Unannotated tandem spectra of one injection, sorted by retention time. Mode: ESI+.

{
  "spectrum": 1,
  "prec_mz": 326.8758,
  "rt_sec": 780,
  "peaks": [[90.976, 31.2], [158.963, 100.0], [216.924, 12.2], [233.896, 9.5], [261.888, 15.9], [264.901, 7.2], [279.901, 16.1], [280.904, 7.2], [286.984, 7.8], [302.928, 10.1]]
}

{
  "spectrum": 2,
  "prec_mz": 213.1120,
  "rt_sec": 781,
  "peaks": [[108.887, 14.4], [131.062, 8.2], [156.141, 5.3], [172.011, 9.1], [172.943, 8.7], [173.101, 11.5], [213.108, 100.0]]
}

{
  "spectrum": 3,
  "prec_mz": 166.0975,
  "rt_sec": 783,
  "peaks": [[107.054, 7.4], [124.085, 40.7], [148.091, 11.1], [166.099, 100.0]]
}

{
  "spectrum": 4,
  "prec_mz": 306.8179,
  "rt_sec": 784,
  "peaks": [[80.947, 52.4], [90.976, 17.9], [138.900, 10.3], [140.903, 11.5], [180.871, 10.3], [190.897, 10.7], [233.904, 13.1], [305.102, 11.9], [305.155, 100.0], [305.303, 40.5]]
}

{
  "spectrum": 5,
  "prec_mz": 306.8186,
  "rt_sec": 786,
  "peaks": [[80.948, 48.9], [82.943, 20.1], [140.899, 22.0], [152.009, 10.6], [158.968, 9.1], [238.906, 8.7], [267.056, 10.2], [305.110, 20.5], [305.155, 100.0], [305.301, 25.8]]
}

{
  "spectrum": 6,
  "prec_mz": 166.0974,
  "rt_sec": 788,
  "peaks": [[80.948, 9.4], [84.043, 13.4], [107.055, 9.4], [124.085, 95.5], [125.075, 30.9], [132.025, 11.8], [136.085, 6.5], [149.054, 6.5], [152.954, 12.6], [166.095, 100.0]]
}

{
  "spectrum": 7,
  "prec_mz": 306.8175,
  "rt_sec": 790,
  "peaks": [[80.945, 33.3], [91.056, 17.1], [102.076, 12.5], [138.904, 31.0], [140.901, 10.1], [156.914, 8.7], [238.912, 22.9], [267.055, 9.6], [305.156, 100.0], [305.301, 35.9]]
}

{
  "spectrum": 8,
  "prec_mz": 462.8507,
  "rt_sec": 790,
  "peaks": [[82.944, 8.0], [90.978, 18.7], [132.982, 8.9], [158.961, 30.5], [176.981, 9.8], [190.019, 7.8], [219.103, 9.5], [226.918, 9.5], [226.950, 100.0], [370.934, 8.3]]
}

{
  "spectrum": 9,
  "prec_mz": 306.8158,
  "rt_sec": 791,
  "peaks": [[80.947, 71.6], [138.905, 17.0], [170.032, 18.3], [172.983, 11.4], [184.895, 14.0], [190.088, 10.0], [304.982, 19.7], [305.156, 100.0], [305.197, 13.1], [305.304, 42.4]]
}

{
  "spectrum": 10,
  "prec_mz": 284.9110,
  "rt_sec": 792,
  "peaks": [[80.948, 42.3], [90.974, 40.1], [148.982, 13.2], [163.000, 13.2], [216.921, 100.0], [234.899, 15.4], [236.079, 11.0], [244.907, 17.7], [261.889, 16.5], [279.903, 12.1]]
}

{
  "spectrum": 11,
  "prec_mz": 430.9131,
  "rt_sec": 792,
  "peaks": [[80.943, 13.0], [90.976, 40.8], [158.963, 15.5], [206.894, 15.5], [226.953, 100.0], [227.959, 17.2], [294.935, 13.7], [362.929, 13.7], [428.315, 12.3], [429.326, 16.9]]
}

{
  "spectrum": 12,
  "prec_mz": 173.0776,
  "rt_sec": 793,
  "peaks": [[101.068, 7.3], [130.062, 5.2], [173.077, 100.0]]
}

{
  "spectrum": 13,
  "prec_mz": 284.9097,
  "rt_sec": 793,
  "peaks": [[80.948, 77.2], [90.974, 47.9], [186.129, 13.0], [216.923, 100.0], [218.922, 18.6], [220.862, 14.0], [233.902, 17.2], [261.890, 21.4], [262.212, 16.3], [279.898, 20.0]]
}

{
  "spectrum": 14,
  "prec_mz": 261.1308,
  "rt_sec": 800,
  "peaks": [[80.948, 10.6], [90.974, 5.1], [132.987, 4.7], [135.002, 5.3], [157.096, 3.9], [195.012, 4.8], [204.096, 4.8], [206.114, 4.5], [238.005, 4.4], [261.132, 100.0]]
}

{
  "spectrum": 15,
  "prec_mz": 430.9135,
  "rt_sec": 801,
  "peaks": [[80.945, 13.3], [90.975, 45.2], [138.904, 16.0], [158.964, 42.6], [184.884, 12.9], [216.930, 20.2], [226.950, 100.0], [294.949, 13.7], [362.924, 13.7], [429.326, 15.6]]
}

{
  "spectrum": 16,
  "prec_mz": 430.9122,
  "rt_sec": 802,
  "peaks": [[80.947, 31.7], [90.976, 42.5], [111.056, 12.5], [134.997, 12.5], [158.964, 30.0], [206.890, 20.8], [226.953, 100.0], [244.977, 14.2], [252.878, 12.5], [428.309, 16.7]]
}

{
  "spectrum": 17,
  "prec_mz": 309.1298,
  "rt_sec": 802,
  "peaks": [[80.948, 40.2], [82.941, 6.6], [140.902, 8.9], [174.938, 8.5], [186.962, 9.6], [223.123, 7.8], [224.087, 9.2], [242.848, 15.9], [243.939, 8.5], [309.130, 100.0]]
}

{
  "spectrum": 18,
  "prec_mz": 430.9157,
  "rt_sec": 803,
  "peaks": [[80.946, 24.2], [90.976, 38.9], [158.962, 15.6], [175.952, 13.9], [184.892, 16.0], [226.950, 100.0], [228.879, 15.2], [266.841, 15.6], [319.055, 14.3], [362.915, 13.5]]
}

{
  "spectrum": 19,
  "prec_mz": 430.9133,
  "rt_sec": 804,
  "peaks": [[90.976, 72.7], [158.964, 29.2], [163.006, 14.6], [175.050, 12.6], [191.900, 13.0], [226.951, 100.0], [260.920, 12.6], [264.839, 11.9], [362.937, 34.4], [429.319, 22.1]]
}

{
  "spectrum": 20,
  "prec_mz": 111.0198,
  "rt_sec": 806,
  "peaks": [[88.004, 33.3], [93.041, 33.3], [97.006, 100.0], [100.942, 37.9], [109.019, 84.9], [111.023, 24.3]]
}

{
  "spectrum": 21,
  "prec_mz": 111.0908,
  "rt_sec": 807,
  "peaks": [[79.000, 4.7], [97.011, 24.6], [106.016, 37.1], [111.092, 100.0]]
}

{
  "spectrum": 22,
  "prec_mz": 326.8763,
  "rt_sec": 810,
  "peaks": [[90.977, 84.1], [158.964, 100.0], [190.900, 16.9], [253.910, 13.2], [260.945, 14.4], [261.894, 21.4], [262.897, 11.2], [267.061, 11.9], [279.903, 13.2], [284.906, 12.4]]
}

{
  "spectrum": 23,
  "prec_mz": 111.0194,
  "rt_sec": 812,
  "peaks": [[83.994, 43.3], [88.006, 43.3], [93.045, 26.9], [97.008, 100.0], [100.006, 35.8], [106.013, 44.8], [109.017, 43.3]]
}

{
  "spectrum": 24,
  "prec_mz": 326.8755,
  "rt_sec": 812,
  "peaks": [[90.975, 71.9], [137.056, 13.8], [158.963, 100.0], [215.092, 14.8], [251.910, 25.1], [253.905, 15.3], [261.895, 23.2], [263.895, 25.6], [304.917, 14.3], [325.144, 13.8]]
}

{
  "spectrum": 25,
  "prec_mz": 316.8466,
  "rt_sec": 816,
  "peaks": [[80.947, 100.0], [82.944, 16.3], [84.077, 13.8], [90.975, 12.1], [148.939, 12.1], [150.931, 16.7], [164.926, 13.8], [189.049, 11.3], [190.899, 33.1], [259.087, 11.3]]
}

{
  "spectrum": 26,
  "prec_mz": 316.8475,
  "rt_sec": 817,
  "peaks": [[80.946, 100.0], [82.945, 19.0], [90.975, 53.4], [135.002, 11.3], [158.968, 15.4], [184.893, 10.4], [190.901, 52.1], [208.887, 9.5], [314.983, 13.1], [315.192, 9.5]]
}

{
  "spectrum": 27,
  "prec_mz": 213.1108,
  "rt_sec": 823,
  "peaks": [[82.042, 9.1], [172.984, 8.8], [180.053, 5.0], [213.113, 100.0]]
}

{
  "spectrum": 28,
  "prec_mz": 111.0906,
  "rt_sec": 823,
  "peaks": [[82.066, 9.8], [88.006, 24.5], [97.011, 7.1], [100.008, 9.8], [111.091, 100.0]]
}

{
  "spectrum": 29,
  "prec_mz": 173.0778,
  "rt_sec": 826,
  "peaks": [[88.074, 4.9], [113.069, 6.8], [130.062, 28.7], [149.976, 4.1], [173.078, 100.0]]
}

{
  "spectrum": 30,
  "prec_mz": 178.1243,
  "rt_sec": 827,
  "peaks": [[91.054, 50.0], [114.849, 90.0], [119.049, 100.0], [121.074, 85.0], [133.072, 55.0], [134.068, 57.5], [138.117, 42.5], [160.089, 57.5]]
}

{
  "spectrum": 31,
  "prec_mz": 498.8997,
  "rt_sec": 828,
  "peaks": [[90.978, 42.9], [158.960, 21.5], [190.900, 20.1], [226.950, 100.0], [294.954, 16.4], [411.257, 23.3], [430.920, 29.2], [497.112, 19.2], [497.270, 16.4], [497.302, 22.8]]
}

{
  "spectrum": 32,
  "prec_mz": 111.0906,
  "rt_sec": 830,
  "peaks": [[82.927, 6.6], [88.004, 27.3], [97.007, 11.2], [109.020, 8.9], [109.062, 3.9], [109.111, 12.5], [111.090, 100.0]]
}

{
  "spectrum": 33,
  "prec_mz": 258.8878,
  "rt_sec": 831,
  "peaks": [[90.976, 100.0], [157.091, 8.3], [190.021, 25.6], [190.898, 18.9], [208.915, 10.6], [209.910, 8.3], [217.113, 10.2], [240.086, 12.2], [257.098, 18.9], [257.130, 20.1]]
}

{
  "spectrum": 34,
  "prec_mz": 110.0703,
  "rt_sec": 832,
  "peaks": [[99.516, 33.9], [100.946, 7.1], [108.514, 70.2], [110.072, 100.0]]
}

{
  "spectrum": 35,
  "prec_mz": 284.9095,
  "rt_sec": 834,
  "peaks": [[80.927, 11.8], [80.947, 47.3], [90.976, 21.5], [159.090, 10.4], [208.898, 9.7], [216.923, 100.0], [227.120, 10.0], [228.890, 10.0], [233.894, 15.8], [261.890, 13.3]]
}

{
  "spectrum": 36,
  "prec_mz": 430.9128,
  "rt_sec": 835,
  "peaks": [[80.946, 10.1], [82.942, 6.1], [90.977, 29.0], [158.963, 29.0], [206.893, 8.3], [226.951, 100.0], [259.013, 7.3], [294.935, 14.4], [362.923, 17.0], [429.315, 12.0]]
}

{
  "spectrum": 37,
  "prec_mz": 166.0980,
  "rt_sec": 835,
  "peaks": [[83.058, 5.5], [96.917, 6.5], [107.961, 7.3], [124.086, 37.7], [125.070, 12.7], [125.102, 6.5], [137.136, 6.5], [142.861, 7.5], [150.060, 7.0], [166.099, 100.0]]
}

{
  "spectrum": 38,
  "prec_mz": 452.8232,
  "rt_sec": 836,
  "peaks": [[80.947, 70.5], [90.973, 20.3], [135.012, 15.1], [158.964, 18.7], [216.920, 100.0], [218.915, 20.3], [226.949, 30.3], [247.973, 13.5], [306.896, 15.5], [326.877, 13.5]]
}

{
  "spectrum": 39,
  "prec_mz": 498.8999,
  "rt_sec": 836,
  "peaks": [[80.944, 7.6], [90.976, 36.7], [158.962, 37.3], [184.891, 8.2], [218.916, 9.6], [226.951, 100.0], [362.922, 12.4], [430.912, 8.5], [437.054, 7.9], [455.308, 8.5]]
}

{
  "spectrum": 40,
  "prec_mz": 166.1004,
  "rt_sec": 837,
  "peaks": [[80.947, 20.9], [83.057, 36.3], [108.037, 51.7], [124.086, 100.0], [125.065, 28.6], [125.087, 38.5], [147.091, 24.2], [147.944, 25.3], [148.082, 60.4], [149.085, 52.8]]
}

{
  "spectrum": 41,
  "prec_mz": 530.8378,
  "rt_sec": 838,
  "peaks": [[90.972, 37.7], [158.962, 62.7], [190.890, 20.9], [198.871, 13.6], [216.927, 24.1], [226.947, 100.0], [325.993, 16.8], [328.905, 17.3], [362.917, 33.2], [471.354, 15.0]]
}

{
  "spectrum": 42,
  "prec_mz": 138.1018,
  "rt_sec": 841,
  "peaks": [[80.945, 15.6], [98.064, 19.7], [138.104, 100.0]]
}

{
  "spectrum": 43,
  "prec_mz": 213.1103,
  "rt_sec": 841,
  "peaks": [[76.042, 11.8], [147.012, 5.5], [167.044, 12.5], [179.101, 10.3], [196.073, 6.3], [197.095, 9.6], [197.121, 7.0], [213.113, 100.0]]
}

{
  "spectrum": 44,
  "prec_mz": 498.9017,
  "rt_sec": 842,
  "peaks": [[158.965, 39.6], [184.886, 12.1], [216.927, 20.1], [226.918, 10.2], [226.951, 100.0], [230.991, 11.5], [296.868, 10.5], [324.889, 10.5], [362.921, 24.6], [430.912, 22.0]]
}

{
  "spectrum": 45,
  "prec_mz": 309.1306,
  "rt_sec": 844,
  "peaks": [[90.977, 13.6], [140.061, 12.8], [140.900, 17.4], [173.080, 14.0], [184.888, 22.1], [221.019, 15.3], [241.042, 13.2], [242.925, 19.6], [288.852, 14.0], [309.131, 100.0]]
}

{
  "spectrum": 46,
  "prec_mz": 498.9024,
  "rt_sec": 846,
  "peaks": [[90.975, 21.2], [106.950, 10.3], [132.986, 12.4], [158.963, 34.3], [177.016, 10.0], [184.889, 10.0], [226.951, 100.0], [362.937, 10.9], [363.933, 11.5], [495.851, 18.5]]
}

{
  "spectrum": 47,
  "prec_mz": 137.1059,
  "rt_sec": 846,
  "peaks": [[80.950, 7.4], [116.965, 6.2], [119.058, 5.5], [137.106, 100.0]]
}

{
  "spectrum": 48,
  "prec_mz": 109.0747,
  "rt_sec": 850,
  "peaks": [[99.511, 10.1], [109.074, 100.0]]
}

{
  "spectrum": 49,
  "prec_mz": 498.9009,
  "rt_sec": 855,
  "peaks": [[90.975, 18.0], [135.007, 10.1], [158.966, 32.3], [171.026, 12.8], [216.919, 16.5], [226.949, 100.0], [252.878, 9.8], [295.169, 12.5], [308.950, 9.8], [362.927, 12.2]]
}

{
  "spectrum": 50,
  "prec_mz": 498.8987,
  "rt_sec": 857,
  "peaks": [[90.976, 18.2], [95.087, 10.3], [158.963, 50.8], [226.950, 100.0], [230.991, 9.7], [270.915, 9.4], [296.869, 11.9], [362.931, 22.9], [416.951, 11.9], [430.916, 18.8]]
}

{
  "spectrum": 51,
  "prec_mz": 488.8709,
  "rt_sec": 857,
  "peaks": [[80.948, 44.1], [90.976, 15.9], [158.963, 46.3], [216.922, 37.0], [218.921, 22.2], [226.950, 100.0], [284.922, 13.3], [352.902, 24.4], [362.936, 17.0], [487.327, 63.7]]
}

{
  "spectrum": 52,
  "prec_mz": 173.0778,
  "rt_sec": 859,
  "peaks": [[101.067, 5.7], [142.073, 9.4], [160.100, 8.3], [173.077, 100.0]]
}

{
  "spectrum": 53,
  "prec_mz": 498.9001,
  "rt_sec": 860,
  "peaks": [[90.979, 24.8], [108.030, 11.6], [132.988, 12.2], [158.961, 57.8], [176.975, 11.0], [216.917, 19.0], [226.952, 100.0], [362.929, 26.6], [366.958, 10.7], [467.307, 11.6]]
}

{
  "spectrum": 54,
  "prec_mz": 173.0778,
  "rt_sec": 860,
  "peaks": [[90.979, 7.3], [130.058, 14.9], [149.018, 8.6], [157.988, 9.6], [173.077, 100.0]]
}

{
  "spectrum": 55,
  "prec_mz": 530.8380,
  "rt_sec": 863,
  "peaks": [[87.976, 11.0], [90.975, 44.3], [135.006, 11.0], [158.963, 28.4], [162.995, 13.6], [226.954, 100.0], [240.972, 11.4], [290.100, 12.1], [315.954, 11.0], [362.924, 18.6]]
}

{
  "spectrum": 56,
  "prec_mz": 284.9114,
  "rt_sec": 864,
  "peaks": [[80.946, 75.1], [82.944, 11.4], [154.105, 10.2], [170.036, 15.9], [194.880, 15.9], [216.921, 100.0], [218.918, 38.0], [219.005, 13.1], [228.887, 10.6], [261.896, 11.0]]
}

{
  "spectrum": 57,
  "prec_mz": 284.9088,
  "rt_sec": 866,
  "peaks": [[80.949, 25.4], [82.944, 13.9], [90.974, 48.8], [115.962, 11.2], [148.922, 10.1], [175.113, 8.4], [182.895, 9.4], [216.921, 100.0], [228.898, 8.7], [279.906, 18.5]]
}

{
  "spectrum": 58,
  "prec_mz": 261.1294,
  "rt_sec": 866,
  "peaks": [[90.975, 6.4], [135.001, 6.9], [136.083, 6.7], [176.001, 5.4], [201.139, 4.6], [216.129, 8.2], [217.141, 5.9], [219.140, 6.9], [230.045, 4.1], [261.129, 100.0]]
}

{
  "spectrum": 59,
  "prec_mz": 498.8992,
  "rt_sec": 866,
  "peaks": [[90.976, 52.3], [95.082, 10.3], [158.963, 47.1], [184.890, 10.8], [216.930, 9.5], [218.919, 9.8], [226.950, 100.0], [362.921, 31.7], [430.917, 14.6], [459.029, 10.6]]
}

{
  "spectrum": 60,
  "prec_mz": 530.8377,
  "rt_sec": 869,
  "peaks": [[90.976, 21.1], [158.961, 23.3], [218.917, 16.7], [226.924, 15.3], [226.950, 100.0], [295.972, 11.3], [318.794, 14.6], [334.807, 12.4], [381.797, 12.0], [401.963, 16.7]]
}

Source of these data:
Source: Mus musculus
Acquired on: Bruker impact HD (Q-TOF)
Preparation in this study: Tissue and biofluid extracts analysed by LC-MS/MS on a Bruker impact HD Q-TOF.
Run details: time: embryonic day 17.5
Title: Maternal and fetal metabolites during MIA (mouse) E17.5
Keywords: Microbiome, pregnancy, fetomaternal
MassIVE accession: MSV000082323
